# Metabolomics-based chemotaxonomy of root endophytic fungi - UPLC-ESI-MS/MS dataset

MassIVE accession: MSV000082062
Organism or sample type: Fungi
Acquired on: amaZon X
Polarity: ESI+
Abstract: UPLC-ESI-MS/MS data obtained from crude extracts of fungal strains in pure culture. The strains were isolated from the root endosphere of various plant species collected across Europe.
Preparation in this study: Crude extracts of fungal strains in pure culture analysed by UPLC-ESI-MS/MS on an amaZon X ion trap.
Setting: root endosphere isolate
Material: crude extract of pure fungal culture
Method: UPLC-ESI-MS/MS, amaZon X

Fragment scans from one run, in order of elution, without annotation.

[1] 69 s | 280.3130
mzs = [180.010, 182.047, 153.036, 263.197, 147.970, 249.066, 262.110, 252.082, 153.941, 245.170]
intensities = [1.00, 0.11, 0.11, 0.04, 0.04, 0.04, 0.04, 0.03, 0.03, 0.03]

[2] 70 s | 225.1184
mzs = [206.946, 205.012, 218.967, 208.054, 189.073, 192.963, 178.084, 194.959, 127.141, 195.216, 103.084, 180.929, 200.116]
intensities = [1.00, 0.61, 0.14, 0.11, 0.07, 0.05, 0.04, 0.04, 0.04, 0.04, 0.03, 0.03, 0.03]

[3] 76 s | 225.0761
mzs = [206.990, 181.192, 201.897, 164.948, 208.803, 207.840, 146.991, 200.914, 204.955, 208.023, 206.050, 191.022, 107.147, 193.053]
intensities = [1.00, 0.25, 0.24, 0.19, 0.19, 0.16, 0.16, 0.10, 0.10, 0.08, 0.08, 0.07, 0.07, 0.03]

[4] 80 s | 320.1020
mzs = [290.102, 161.985, 291.019, 181.956, 189.938, 301.065, 255.172, 202.022, 156.960, 303.226, 316.243, 297.823, 243.867, 273.018, 160.943, 181.022]
intensities = [1.00, 0.13, 0.12, 0.11, 0.09, 0.06, 0.06, 0.06, 0.05, 0.05, 0.04, 0.04, 0.04, 0.04, 0.04, 0.04]

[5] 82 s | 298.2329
mzs = [280.046, 180.017, 280.990, 181.021, 152.987, 182.068]
intensities = [1.00, 0.65, 0.10, 0.09, 0.05, 0.03]

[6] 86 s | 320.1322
mzs = [290.056, 189.972, 161.939, 291.092, 181.109, 160.029, 231.772, 201.053, 145.115, 303.140]
intensities = [1.00, 0.16, 0.11, 0.10, 0.05, 0.05, 0.05, 0.04, 0.04, 0.03]

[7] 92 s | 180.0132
mzs = [150.048, 158.927, 160.990, 159.840, 122.958, 160.005]
intensities = [1.00, 0.61, 0.55, 0.54, 0.25, 0.23]

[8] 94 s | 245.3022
mzs = [120.043, 217.024, 227.068, 187.111, 135.142, 215.174, 113.115, 227.928, 154.022, 107.109, 131.021, 203.803, 221.959, 133.116, 186.219, 181.116]
intensities = [1.00, 0.31, 0.18, 0.16, 0.11, 0.09, 0.09, 0.08, 0.08, 0.07, 0.07, 0.05, 0.04, 0.03, 0.03, 0.03]

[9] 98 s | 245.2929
mzs = [120.027, 217.109, 215.014, 226.963, 215.991, 135.022, 124.053, 225.047, 170.897, 157.897, 204.898, 225.943, 125.084, 203.178, 154.008, 187.178, 140.022, 143.084]
intensities = [1.00, 0.55, 0.51, 0.31, 0.28, 0.24, 0.22, 0.20, 0.19, 0.12, 0.11, 0.10, 0.09, 0.09, 0.08, 0.07, 0.07, 0.07]

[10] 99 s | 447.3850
mzs = [148.966, 335.037, 307.076, 428.902, 411.032, 318.930, 429.980, 391.271, 393.034, 390.995, 336.152, 279.030, 201.090, 405.772, 429.132, 253.902, 289.121, 402.283]
intensities = [1.00, 0.77, 0.66, 0.60, 0.55, 0.53, 0.46, 0.41, 0.37, 0.31, 0.28, 0.28, 0.26, 0.25, 0.24, 0.23, 0.23, 0.23]

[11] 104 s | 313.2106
mzs = [256.031, 295.191, 191.103, 109.099, 296.301, 237.071, 276.939, 174.960, 195.053, 294.036, 298.051, 293.044, 276.741, 253.141, 253.936, 239.162, 297.081, 123.131]
intensities = [1.00, 0.52, 0.38, 0.36, 0.33, 0.32, 0.30, 0.27, 0.26, 0.22, 0.20, 0.18, 0.16, 0.15, 0.15, 0.15, 0.15, 0.15]

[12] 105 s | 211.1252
mzs = [151.003, 193.959, 137.865, 181.053, 174.803, 127.080, 152.864, 193.114, 183.052, 191.893]
intensities = [1.00, 0.86, 0.39, 0.36, 0.31, 0.29, 0.14, 0.13, 0.12, 0.10]

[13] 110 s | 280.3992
mzs = [180.006, 152.992, 182.080, 180.993, 263.165, 120.021, 154.006, 252.082, 261.134, 148.059, 249.129, 220.024]
intensities = [1.00, 0.11, 0.11, 0.10, 0.07, 0.05, 0.05, 0.05, 0.04, 0.04, 0.04, 0.03]

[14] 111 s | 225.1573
mzs = [207.044, 206.839, 200.870, 182.209, 205.093, 205.928, 181.115, 195.085, 223.092, 179.116, 166.897, 197.115, 165.004, 203.235, 208.959, 182.927, 151.051, 201.798]
intensities = [1.00, 0.60, 0.40, 0.37, 0.32, 0.28, 0.21, 0.18, 0.17, 0.12, 0.11, 0.10, 0.10, 0.09, 0.08, 0.05, 0.04, 0.03]

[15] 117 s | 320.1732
mzs = [290.096, 161.963, 301.107, 189.961, 291.046, 180.999, 287.025, 251.092, 304.157, 275.059, 250.272, 160.897, 287.959, 133.134, 276.960, 216.897, 244.959, 308.834]
intensities = [1.00, 0.28, 0.12, 0.09, 0.08, 0.08, 0.07, 0.07, 0.06, 0.06, 0.05, 0.05, 0.05, 0.05, 0.04, 0.04, 0.04, 0.03]

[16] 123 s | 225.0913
mzs = [207.053, 205.036, 121.019, 164.991, 190.772, 179.035, 158.077, 177.112]
intensities = [1.00, 0.20, 0.09, 0.08, 0.07, 0.07, 0.06, 0.05]

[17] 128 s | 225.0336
mzs = [206.977, 109.053, 205.061, 169.053, 164.866, 189.099, 200.991, 178.929, 179.154, 181.928, 186.991]
intensities = [1.00, 0.14, 0.12, 0.11, 0.10, 0.06, 0.06, 0.05, 0.05, 0.04, 0.04]

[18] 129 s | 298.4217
mzs = [280.035, 180.029, 281.061, 279.069, 181.036, 182.055, 252.145]
intensities = [1.00, 0.53, 0.13, 0.10, 0.09, 0.07, 0.03]

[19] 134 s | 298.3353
mzs = [280.046, 180.015, 279.197, 181.052, 280.963, 281.151, 182.070, 152.989]
intensities = [1.00, 0.51, 0.10, 0.07, 0.07, 0.05, 0.03, 0.03]

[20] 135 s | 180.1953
mzs = [161.052, 158.894, 151.036, 152.903, 153.102, 155.959, 162.048, 150.053]
intensities = [1.00, 0.97, 0.70, 0.61, 0.52, 0.33, 0.24, 0.16]

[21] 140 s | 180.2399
mzs = [153.006, 160.959, 148.022, 150.987, 123.066, 163.155, 158.843, 159.963, 107.146, 133.958]
intensities = [1.00, 0.87, 0.56, 0.51, 0.44, 0.44, 0.31, 0.30, 0.22, 0.15]

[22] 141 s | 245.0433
mzs = [120.084, 215.088, 186.166, 217.125, 224.907, 135.007, 210.022, 188.209, 161.044, 226.246, 137.084, 225.990, 121.059, 105.022, 212.897, 147.024, 175.114, 170.990]
intensities = [1.00, 0.53, 0.52, 0.37, 0.26, 0.20, 0.16, 0.15, 0.15, 0.12, 0.11, 0.10, 0.10, 0.10, 0.09, 0.08, 0.06, 0.05]

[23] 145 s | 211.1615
mzs = [191.141, 191.898, 163.991, 146.991, 183.160, 134.111, 108.989, 144.986]
intensities = [1.00, 0.60, 0.34, 0.27, 0.25, 0.19, 0.13, 0.10]

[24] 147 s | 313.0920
mzs = [255.963, 263.207, 199.901, 295.113, 146.991, 275.991, 283.980, 253.089, 219.147, 121.902, 296.132, 283.178, 123.141, 194.986, 293.771, 137.015, 271.178, 173.115]
intensities = [1.00, 0.30, 0.29, 0.24, 0.23, 0.22, 0.21, 0.17, 0.16, 0.16, 0.16, 0.14, 0.13, 0.13, 0.11, 0.11, 0.09, 0.09]

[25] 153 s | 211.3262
mzs = [183.081, 191.211, 151.008, 194.026, 193.803, 146.991, 114.052, 190.989, 127.145, 192.768]
intensities = [1.00, 0.60, 0.39, 0.33, 0.16, 0.13, 0.12, 0.10, 0.09, 0.04]

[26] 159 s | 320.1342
mzs = [290.109, 300.080, 161.975, 191.885, 190.007, 290.942, 272.026, 284.116, 271.209, 164.977, 286.928, 303.267, 166.116, 144.966, 250.957, 301.093, 291.266, 295.084]
intensities = [1.00, 0.22, 0.17, 0.14, 0.13, 0.07, 0.07, 0.05, 0.05, 0.05, 0.05, 0.05, 0.04, 0.04, 0.04, 0.04, 0.04, 0.04]

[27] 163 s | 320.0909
mzs = [290.088, 162.004, 291.077, 288.045, 301.926, 180.990, 300.057, 284.835, 297.711, 301.106, 191.956, 160.084, 260.991, 263.004, 302.137, 287.034, 265.072, 272.095]
intensities = [1.00, 0.24, 0.22, 0.15, 0.13, 0.09, 0.08, 0.08, 0.08, 0.07, 0.07, 0.06, 0.06, 0.06, 0.06, 0.06, 0.06, 0.05]

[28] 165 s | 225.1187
mzs = [206.992, 164.022, 105.084, 164.991, 204.872, 205.127, 208.056, 223.022, 208.771, 136.052, 180.834, 114.080]
intensities = [1.00, 0.28, 0.25, 0.23, 0.19, 0.17, 0.15, 0.15, 0.06, 0.05, 0.05, 0.04]

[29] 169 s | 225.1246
mzs = [207.101, 170.928, 121.986, 206.814, 140.928, 193.053, 178.988, 180.022, 146.929, 205.114, 209.022, 194.142, 164.896]
intensities = [1.00, 0.25, 0.19, 0.18, 0.17, 0.17, 0.15, 0.11, 0.10, 0.06, 0.06, 0.05, 0.04]

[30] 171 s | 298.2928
mzs = [280.018, 180.035, 279.173, 281.089, 181.052, 280.866, 153.036, 263.194, 182.037]
intensities = [1.00, 0.68, 0.13, 0.08, 0.08, 0.05, 0.05, 0.05, 0.04]

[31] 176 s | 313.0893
mzs = [255.981, 177.014, 296.977, 145.060, 109.146, 172.210, 277.190, 240.020, 189.019, 266.930, 157.178, 155.990, 276.116, 111.058, 187.962, 142.990, 295.061, 133.045]
intensities = [1.00, 0.98, 0.29, 0.29, 0.28, 0.28, 0.27, 0.25, 0.24, 0.22, 0.21, 0.21, 0.21, 0.20, 0.18, 0.18, 0.17, 0.17]

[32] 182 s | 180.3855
mzs = [120.053, 161.020, 151.116, 160.022, 152.928, 163.957, 161.955]
intensities = [1.00, 0.85, 0.70, 0.48, 0.31, 0.21, 0.13]

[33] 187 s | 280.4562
mzs = [180.007, 181.034, 153.047, 182.013, 147.993, 149.978, 262.074, 249.053, 119.980, 252.074]
intensities = [1.00, 0.12, 0.12, 0.12, 0.06, 0.06, 0.04, 0.04, 0.04, 0.04]

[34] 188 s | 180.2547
mzs = [153.019, 158.803, 139.116, 160.897, 155.959, 136.988, 161.101, 159.831]
intensities = [1.00, 0.62, 0.38, 0.33, 0.16, 0.13, 0.06, 0.06]

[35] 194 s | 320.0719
mzs = [290.086, 161.937, 189.955, 291.028, 301.992, 165.012, 317.014, 215.928, 303.005, 287.021, 192.025, 283.220, 201.043, 300.100, 181.990, 162.097, 148.928, 181.083]
intensities = [1.00, 0.35, 0.23, 0.12, 0.10, 0.09, 0.08, 0.07, 0.07, 0.07, 0.07, 0.06, 0.06, 0.05, 0.05, 0.05, 0.05, 0.05]

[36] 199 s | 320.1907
mzs = [290.038, 161.988, 290.980, 189.997, 289.051, 181.042, 303.292, 162.956, 207.055, 309.053, 297.707, 161.016, 151.111, 193.022, 272.055, 159.981, 273.117, 248.084]
intensities = [1.00, 0.42, 0.21, 0.16, 0.13, 0.12, 0.11, 0.08, 0.08, 0.08, 0.07, 0.07, 0.07, 0.06, 0.06, 0.06, 0.05, 0.05]

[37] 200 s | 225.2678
mzs = [206.988, 205.088, 169.063, 189.104, 147.022, 207.219, 164.991, 123.116, 208.115, 181.014, 121.084, 201.053, 162.989, 149.084, 177.053]
intensities = [1.00, 0.41, 0.34, 0.33, 0.26, 0.25, 0.25, 0.24, 0.18, 0.15, 0.14, 0.11, 0.11, 0.10, 0.10]

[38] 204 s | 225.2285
mzs = [207.019, 207.931, 209.116, 205.046, 169.146, 193.804, 147.087, 152.990, 149.048, 158.807, 179.147, 195.023, 164.837]
intensities = [1.00, 0.31, 0.16, 0.09, 0.08, 0.08, 0.08, 0.06, 0.05, 0.05, 0.04, 0.04, 0.04]

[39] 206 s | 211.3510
mzs = [166.084, 183.959, 191.042, 147.022, 153.032, 133.177, 166.960, 170.927, 165.178, 179.146, 191.859]
intensities = [1.00, 0.92, 0.79, 0.74, 0.73, 0.62, 0.56, 0.54, 0.53, 0.40, 0.11]

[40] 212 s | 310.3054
mzs = [291.102, 293.197, 292.148, 220.147, 265.078, 285.834, 149.099, 156.026, 175.990, 279.959, 183.085, 263.085, 265.959, 233.866, 199.928, 274.102, 191.897, 194.147]
intensities = [1.00, 0.39, 0.36, 0.31, 0.28, 0.26, 0.24, 0.24, 0.24, 0.19, 0.19, 0.19, 0.18, 0.17, 0.15, 0.15, 0.15, 0.15]

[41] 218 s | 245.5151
mzs = [120.049, 217.083, 189.164, 167.105, 201.097, 221.991, 127.062, 135.938, 107.102, 202.772, 169.959, 112.115, 130.959, 203.803, 228.991, 118.896, 243.803, 233.867]
intensities = [1.00, 0.83, 0.15, 0.15, 0.15, 0.14, 0.13, 0.10, 0.07, 0.07, 0.07, 0.06, 0.06, 0.06, 0.06, 0.05, 0.04, 0.04]

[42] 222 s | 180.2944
mzs = [153.139, 148.006, 150.959, 160.954, 120.049, 152.053, 146.896, 159.996, 161.833]
intensities = [1.00, 0.89, 0.77, 0.64, 0.56, 0.55, 0.49, 0.35, 0.21]

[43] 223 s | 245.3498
mzs = [120.080, 186.178, 172.053, 161.053, 224.866, 225.091, 189.053, 121.115, 226.865, 175.115, 217.075, 233.803, 135.988, 149.178, 209.079, 226.050, 132.990]
intensities = [1.00, 0.15, 0.14, 0.12, 0.12, 0.11, 0.09, 0.07, 0.06, 0.05, 0.05, 0.05, 0.04, 0.04, 0.04, 0.03, 0.03]

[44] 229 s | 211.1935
mzs = [191.099, 183.077, 103.022, 133.064, 174.991, 125.053, 191.803, 113.079, 155.177, 167.083, 165.209, 138.141, 194.153]
intensities = [1.00, 0.60, 0.53, 0.39, 0.35, 0.33, 0.28, 0.10, 0.09, 0.09, 0.06, 0.06, 0.05]

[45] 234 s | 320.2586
mzs = [290.061, 161.902, 190.002, 290.963, 272.039, 288.861, 304.164, 251.022, 151.092, 288.075, 287.102, 155.928, 164.948, 284.991, 299.805, 302.147, 245.022, 236.741]
intensities = [1.00, 0.17, 0.17, 0.12, 0.12, 0.11, 0.10, 0.09, 0.09, 0.07, 0.07, 0.06, 0.06, 0.06, 0.06, 0.06, 0.06, 0.05]

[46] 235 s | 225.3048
mzs = [206.991, 164.998, 205.101, 166.835, 162.941, 109.047, 179.084, 194.990, 150.929, 107.084, 187.209, 123.021, 200.991, 203.802, 149.179, 118.959]
intensities = [1.00, 0.79, 0.43, 0.32, 0.30, 0.21, 0.20, 0.15, 0.15, 0.13, 0.12, 0.12, 0.11, 0.08, 0.08, 0.05]

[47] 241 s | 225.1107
mzs = [207.029, 192.022, 165.082, 204.945, 205.115, 133.021, 200.779, 167.177, 109.050, 179.115]
intensities = [1.00, 0.18, 0.14, 0.11, 0.08, 0.06, 0.05, 0.05, 0.05, 0.03]

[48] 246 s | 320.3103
mzs = [290.086, 161.958, 291.047, 189.895, 127.022, 277.103, 302.680, 302.079, 226.085, 273.108, 202.897, 191.025, 218.990, 287.115, 302.282, 260.972, 288.115, 293.022]
intensities = [1.00, 0.47, 0.39, 0.12, 0.10, 0.10, 0.09, 0.08, 0.08, 0.08, 0.08, 0.07, 0.06, 0.06, 0.05, 0.05, 0.05, 0.05]

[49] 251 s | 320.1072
mzs = [290.070, 236.052, 161.930, 181.000, 301.054, 200.018, 272.097, 190.057, 218.009, 191.964, 165.063, 300.034, 297.719, 237.196, 282.088, 290.985, 284.051, 154.009]
intensities = [1.00, 0.48, 0.21, 0.16, 0.15, 0.14, 0.12, 0.11, 0.10, 0.10, 0.09, 0.09, 0.08, 0.08, 0.07, 0.06, 0.06, 0.06]

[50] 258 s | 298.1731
mzs = [280.011, 180.039, 281.056, 279.128, 182.050, 181.048]
intensities = [1.00, 0.52, 0.07, 0.06, 0.05, 0.04]

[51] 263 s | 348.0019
mzs = [330.053, 266.039, 194.018, 191.101, 312.036, 211.996, 152.008, 228.000, 250.070, 252.064, 328.010, 310.038, 154.039, 150.023, 294.096, 230.003, 327.745, 231.963]
intensities = [1.00, 0.49, 0.46, 0.43, 0.37, 0.31, 0.26, 0.22, 0.20, 0.17, 0.15, 0.14, 0.12, 0.12, 0.12, 0.10, 0.09, 0.09]

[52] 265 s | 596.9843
mzs = [578.218, 300.017, 579.161, 280.047, 587.241, 580.138, 577.666, 564.334, 351.935, 560.109, 560.887, 397.960, 298.022, 301.041, 218.084, 508.209, 319.991, 537.671]
intensities = [1.00, 0.55, 0.42, 0.10, 0.09, 0.09, 0.08, 0.07, 0.07, 0.07, 0.06, 0.06, 0.06, 0.05, 0.05, 0.05, 0.05, 0.05]

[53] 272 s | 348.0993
mzs = [330.051, 212.023, 193.997, 311.943, 266.076, 185.052, 191.080, 329.068, 231.929, 294.101, 331.098, 230.003, 237.036, 293.124, 245.982, 194.965, 213.082, 311.087]
intensities = [1.00, 0.52, 0.31, 0.20, 0.19, 0.18, 0.17, 0.15, 0.14, 0.14, 0.14, 0.10, 0.09, 0.09, 0.08, 0.07, 0.06, 0.06]

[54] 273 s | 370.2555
mzs = [352.040, 351.207, 353.017, 334.133, 355.029, 284.866, 310.003, 284.053, 335.011, 298.022, 322.749, 355.406, 225.041, 360.178, 251.975, 325.175, 317.960, 208.951]
intensities = [1.00, 0.48, 0.18, 0.15, 0.15, 0.13, 0.12, 0.11, 0.11, 0.10, 0.10, 0.09, 0.09, 0.09, 0.09, 0.07, 0.07, 0.07]

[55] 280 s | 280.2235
mzs = [179.998, 182.046, 260.017, 262.055, 233.969, 248.095, 230.020, 153.013, 246.087, 206.092, 261.089, 204.897, 150.019, 252.041, 181.071, 228.038, 250.010, 212.104]
intensities = [1.00, 0.31, 0.27, 0.12, 0.12, 0.11, 0.11, 0.09, 0.09, 0.08, 0.08, 0.08, 0.08, 0.07, 0.07, 0.07, 0.07, 0.07]

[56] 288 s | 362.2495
mzs = [266.093, 312.081, 344.029, 181.093, 226.018, 326.045, 151.995, 252.083, 191.056, 210.060, 163.101, 211.980, 133.992, 262.002, 325.347, 238.091, 224.066, 330.040]
intensities = [1.00, 0.86, 0.74, 0.61, 0.60, 0.53, 0.47, 0.44, 0.37, 0.27, 0.25, 0.23, 0.22, 0.21, 0.20, 0.18, 0.18, 0.17]

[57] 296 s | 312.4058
mzs = [294.048, 145.046, 177.015, 155.977, 293.101, 295.129, 154.062, 140.024, 282.925, 200.032, 256.013, 109.055, 235.004, 247.101, 218.144, 211.952, 192.096, 209.028]
intensities = [1.00, 0.49, 0.34, 0.30, 0.27, 0.23, 0.15, 0.13, 0.13, 0.13, 0.13, 0.12, 0.09, 0.09, 0.09, 0.09, 0.09, 0.09]

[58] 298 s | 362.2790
mzs = [344.057, 326.041, 343.006, 262.006, 345.037, 280.047, 243.003, 266.085, 308.089, 311.941, 326.166, 342.205, 343.658, 218.091, 264.120, 225.981, 180.904, 267.025]
intensities = [1.00, 0.79, 0.23, 0.13, 0.13, 0.13, 0.12, 0.11, 0.11, 0.10, 0.09, 0.09, 0.08, 0.08, 0.08, 0.08, 0.08, 0.07]

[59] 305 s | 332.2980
mzs = [180.029, 296.090, 314.058, 214.047, 297.096, 180.981, 313.692, 147.965, 120.042, 197.996, 136.107, 249.059, 196.105, 266.030]
intensities = [1.00, 0.84, 0.20, 0.17, 0.10, 0.10, 0.07, 0.05, 0.05, 0.05, 0.04, 0.04, 0.03, 0.03]

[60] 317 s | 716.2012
mzs = [384.112, 354.117, 341.075, 385.074, 383.132, 698.084, 382.091, 386.053, 699.096, 366.112, 355.114, 696.110, 680.123, 342.093, 697.138]
intensities = [1.00, 0.44, 0.34, 0.18, 0.15, 0.13, 0.09, 0.07, 0.07, 0.07, 0.06, 0.05, 0.05, 0.05, 0.03]

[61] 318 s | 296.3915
mzs = [184.008, 278.167, 265.048, 153.987, 254.089, 169.990, 196.010, 247.061, 211.996, 165.979, 250.128, 197.931, 185.010, 249.113, 279.108, 207.931, 268.169, 195.016]
intensities = [1.00, 0.19, 0.17, 0.14, 0.13, 0.12, 0.12, 0.10, 0.09, 0.09, 0.08, 0.08, 0.07, 0.07, 0.07, 0.06, 0.06, 0.06]

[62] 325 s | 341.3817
mzs = [223.979, 222.059, 322.214, 242.039, 239.985, 323.035, 323.991, 225.893, 297.094, 149.929, 210.032, 223.030, 208.045, 324.163, 321.136, 192.041, 155.043, 280.111]
intensities = [1.00, 0.72, 0.44, 0.39, 0.31, 0.28, 0.25, 0.22, 0.19, 0.18, 0.16, 0.16, 0.16, 0.15, 0.14, 0.14, 0.13, 0.12]

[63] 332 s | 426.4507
mzs = [279.972, 297.961, 390.083, 207.947, 408.004, 292.032, 294.935, 336.061, 308.007, 249.960, 177.994, 277.071, 176.893, 250.915, 325.979, 307.076, 334.055, 293.093]
intensities = [1.00, 0.49, 0.45, 0.43, 0.31, 0.30, 0.27, 0.24, 0.23, 0.22, 0.20, 0.17, 0.16, 0.15, 0.15, 0.14, 0.14, 0.12]

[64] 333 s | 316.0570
mzs = [198.008, 298.059, 151.015, 296.101, 180.009, 214.010, 297.143, 200.008, 280.090, 299.056, 167.007, 270.094, 198.989, 282.100, 123.072, 181.992, 247.997, 267.032]
intensities = [1.00, 0.97, 0.61, 0.41, 0.22, 0.19, 0.15, 0.13, 0.11, 0.10, 0.10, 0.09, 0.08, 0.08, 0.05, 0.05, 0.04, 0.03]

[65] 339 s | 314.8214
mzs = [296.125, 214.004, 298.078, 269.079, 182.001, 297.142, 282.085, 198.035, 250.112, 267.056, 215.014, 180.037, 168.997, 184.986, 280.046, 151.067, 251.112, 283.047]
intensities = [1.00, 0.94, 0.51, 0.40, 0.29, 0.24, 0.24, 0.20, 0.19, 0.16, 0.11, 0.08, 0.05, 0.04, 0.04, 0.04, 0.04, 0.04]

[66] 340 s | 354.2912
mzs = [150.932, 193.952, 178.909, 335.026, 165.947, 336.045, 213.147, 225.812, 337.052, 171.146, 250.959, 321.877, 312.116, 308.897, 317.147, 309.184, 322.124, 225.022]
intensities = [1.00, 0.66, 0.46, 0.36, 0.27, 0.23, 0.17, 0.16, 0.12, 0.11, 0.10, 0.10, 0.10, 0.09, 0.08, 0.08, 0.08, 0.08]

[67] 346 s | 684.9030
mzs = [354.080, 346.106, 338.104, 514.974, 352.133, 621.052, 342.112, 623.083, 559.193, 665.105, 496.895, 345.085, 666.190, 647.105, 649.218, 454.925, 370.144, 339.002]
intensities = [1.00, 0.91, 0.90, 0.34, 0.31, 0.27, 0.26, 0.21, 0.15, 0.15, 0.14, 0.14, 0.13, 0.12, 0.11, 0.11, 0.10, 0.10]

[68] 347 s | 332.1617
mzs = [196.053, 314.028, 197.048, 164.082, 293.983, 298.082, 312.098, 214.024, 300.040, 285.057, 313.162, 261.998, 296.161, 268.125, 293.365]
intensities = [1.00, 0.15, 0.14, 0.13, 0.12, 0.12, 0.11, 0.10, 0.06, 0.05, 0.05, 0.04, 0.04, 0.03, 0.03]

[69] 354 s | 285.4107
mzs = [184.970, 124.986, 225.001, 220.970, 143.005, 129.014, 207.015, 109.065, 141.036, 153.917, 169.028, 154.997, 156.964, 137.053, 189.008, 193.103, 161.210, 267.125]
intensities = [1.00, 0.60, 0.46, 0.35, 0.32, 0.32, 0.30, 0.26, 0.23, 0.23, 0.20, 0.19, 0.12, 0.12, 0.11, 0.10, 0.09, 0.09]

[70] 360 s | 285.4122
mzs = [185.005, 125.015, 169.029, 207.052, 225.035, 128.989, 221.050, 154.065, 157.010, 189.114, 143.036, 193.119, 155.014, 141.038, 109.055, 179.061, 267.073, 135.037]
intensities = [1.00, 0.62, 0.43, 0.40, 0.39, 0.28, 0.26, 0.22, 0.13, 0.12, 0.11, 0.11, 0.11, 0.10, 0.10, 0.09, 0.08, 0.07]

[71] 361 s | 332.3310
mzs = [285.063, 286.101, 296.105, 214.035, 216.031, 267.068, 313.983, 313.335, 169.030, 287.096]
intensities = [1.00, 0.30, 0.26, 0.20, 0.18, 0.15, 0.12, 0.05, 0.04, 0.03]

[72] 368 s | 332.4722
mzs = [285.074, 286.038, 296.053, 216.058, 213.993, 267.054, 313.996, 313.126, 169.035, 287.071, 297.012, 268.050, 215.073]
intensities = [1.00, 0.30, 0.29, 0.24, 0.24, 0.21, 0.17, 0.10, 0.10, 0.06, 0.05, 0.03, 0.03]

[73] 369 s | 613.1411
mzs = [497.146, 495.123, 595.130, 498.137, 577.081, 477.183, 328.109, 459.183, 596.157, 443.158, 460.114, 346.149, 594.152, 442.137, 539.136, 485.066, 566.167, 576.024]
intensities = [1.00, 0.47, 0.39, 0.19, 0.19, 0.17, 0.16, 0.16, 0.15, 0.14, 0.12, 0.12, 0.12, 0.10, 0.10, 0.09, 0.09, 0.08]

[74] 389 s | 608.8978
mzs = [590.060, 316.057, 590.975, 573.126, 306.110, 450.002, 451.015, 589.113, 563.131, 592.090, 517.045, 462.082, 322.927, 479.052, 575.154, 577.132, 546.136, 562.084]
intensities = [1.00, 0.94, 0.50, 0.48, 0.42, 0.35, 0.31, 0.31, 0.26, 0.24, 0.22, 0.22, 0.20, 0.20, 0.18, 0.18, 0.17, 0.16]
